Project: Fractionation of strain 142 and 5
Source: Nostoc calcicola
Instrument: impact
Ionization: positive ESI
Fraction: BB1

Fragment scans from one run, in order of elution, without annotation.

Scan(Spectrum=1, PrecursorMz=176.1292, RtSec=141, data=[(97.9950,100),(107.0011,79),(116.0056,74),(176.1276,43),(146.0068,25),(137.0016,25),(98.9921,23),(101.0035,17),(134.9574,17),(107.9964,16),(116.0686,12),(138.0013,11),(116.9695,11),(125.0108,10),(110.9953,10),(134.9209,8),(108.9982,8),(147.0072,7)])

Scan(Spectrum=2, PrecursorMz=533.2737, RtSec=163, data=[(533.2731,100),(371.2205,71),(372.2285,20),(370.2053,5),(353.9720,5),(239.9562,5),(281.1535,5),(515.2588,5),(441.2293,4),(353.2094,4)])

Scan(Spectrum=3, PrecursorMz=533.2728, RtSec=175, data=[(533.2727,100),(371.2192,62),(372.2260,13),(369.2024,8),(441.2276,7),(531.2490,6),(295.1653,5),(515.2543,4),(156.0792,4),(283.0485,4)])

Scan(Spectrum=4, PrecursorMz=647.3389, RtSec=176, data=[(647.3411,100),(645.3238,30),(485.2867,14),(483.2758,7),(484.2707,6),(486.2884,5),(175.1200,4),(215.1417,3),(629.3373,3)])

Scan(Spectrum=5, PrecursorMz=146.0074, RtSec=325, data=[(134.9205,100),(116.9104,60),(114.9873,12),(131.0501,12),(105.9807,11),(136.9167,10),(118.9254,9),(103.0548,9),(102.9308,7),(135.9221,6),(118.9064,6),(123.9934,5),(119.9319,5),(97.9667,5),(115.9836,4),(90.9583,4),(106.9765,4),(117.9143,4)])

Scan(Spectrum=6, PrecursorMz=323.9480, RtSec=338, data=[(168.9186,100),(246.9350,55),(186.9292,21),(167.9221,16),(247.9327,7),(209.9449,7),(245.9366,6),(169.9200,5),(228.9312,5),(170.9166,5),(227.9225,5),(248.9299,4),(166.9203,3),(244.9765,3)])

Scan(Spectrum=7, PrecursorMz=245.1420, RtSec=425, data=[(168.9185,100),(166.9970,35),(186.9304,21),(166.9245,19),(153.8937,18),(123.0059,15),(125.0972,11),(167.9533,5),(185.0114,5)])

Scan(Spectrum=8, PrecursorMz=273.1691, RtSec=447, data=[(133.9498,100),(195.9499,94),(118.9259,41),(194.9928,36),(273.1707,25),(135.9284,23),(117.9181,16),(165.9387,15),(161.9556,13),(151.9611,11),(105.9174,10),(102.9483,8),(131.9554,7),(166.9990,7),(196.9534,6),(213.9633,6),(150.9531,6),(147.9299,5)])

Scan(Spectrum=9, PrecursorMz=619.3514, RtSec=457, data=[(619.3533,100),(282.1848,81),(169.0999,60),(383.2324,53),(512.2887,41),(530.3031,40),(439.1858,22),(283.1886,20)])

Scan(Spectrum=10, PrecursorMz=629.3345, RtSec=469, data=[(629.3349,100),(467.2801,42),(468.2859,7),(537.2786,3)])

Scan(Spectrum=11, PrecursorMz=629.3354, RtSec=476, data=[(629.3341,100),(467.2811,39),(468.2846,11),(469.2875,4)])

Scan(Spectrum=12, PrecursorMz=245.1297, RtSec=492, data=[(168.9184,100),(153.8948,21),(166.9961,17),(149.9439,9),(123.0061,7),(169.9207,7),(186.9302,7),(134.9209,5),(166.9222,5)])

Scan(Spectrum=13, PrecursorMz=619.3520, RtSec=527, data=[(619.3453,100),(617.3131,95)])

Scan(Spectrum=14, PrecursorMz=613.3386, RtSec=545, data=[(613.3397,100),(451.2855,38),(452.2878,11)])

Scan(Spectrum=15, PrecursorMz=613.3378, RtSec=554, data=[(613.3406,100),(451.2847,36),(452.2826,8),(521.2999,6)])

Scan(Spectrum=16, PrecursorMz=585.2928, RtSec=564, data=[(585.2933,100),(583.2786,19)])

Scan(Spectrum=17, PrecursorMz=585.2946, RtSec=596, data=[(585.2935,100),(583.2814,12),(334.1591,2)])

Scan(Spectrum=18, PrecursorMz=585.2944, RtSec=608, data=[(585.2926,100),(583.2776,10),(583.3787,1)])

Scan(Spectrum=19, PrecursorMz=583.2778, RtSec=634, data=[(583.2799,100),(581.2720,1),(555.2802,1)])

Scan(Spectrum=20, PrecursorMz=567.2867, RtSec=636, data=[(567.2856,100),(566.2862,5)])

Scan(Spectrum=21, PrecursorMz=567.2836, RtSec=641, data=[(567.2834,100)])

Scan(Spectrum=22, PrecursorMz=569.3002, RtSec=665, data=[(569.2997,100),(567.2840,22)])

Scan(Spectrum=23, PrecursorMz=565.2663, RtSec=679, data=[(565.2668,100),(349.2355,8),(275.2011,4)])

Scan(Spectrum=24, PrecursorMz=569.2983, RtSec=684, data=[(569.2975,100),(567.2896,4)])

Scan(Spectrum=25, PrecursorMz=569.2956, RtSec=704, data=[(569.2986,100),(567.2829,5)])

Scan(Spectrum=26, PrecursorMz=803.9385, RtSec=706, data=[(399.2638,100),(318.1147,72),(534.2076,71),(665.3043,46),(211.1465,46),(544.3187,43),(247.0765,42),(387.1384,35),(552.2167,31),(405.1462,30),(189.1251,30),(535.2047,25),(183.1503,24),(400.2659,20),(324.2331,20),(666.3086,17),(319.1205,16),(445.2480,15)])

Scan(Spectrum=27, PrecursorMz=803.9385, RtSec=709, data=[(399.2650,100),(318.1151,80),(534.2065,66),(211.1452,59),(665.3046,50),(247.0772,45),(544.3194,45),(552.2169,36),(387.1360,32),(405.1468,28),(324.2321,27),(400.2687,25),(189.1249,24),(445.2529,19),(535.2113,19),(666.3054,18),(319.1171,15),(183.1511,14)])

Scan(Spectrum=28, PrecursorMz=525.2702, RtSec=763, data=[(525.2740,100),(523.2654,10),(246.9357,5)])

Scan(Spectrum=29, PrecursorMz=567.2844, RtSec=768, data=[(567.2817,100)])

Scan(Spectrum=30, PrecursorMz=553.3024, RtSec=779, data=[(553.3024,100),(551.2856,12),(355.2904,1),(356.2854,1),(184.0734,1)])
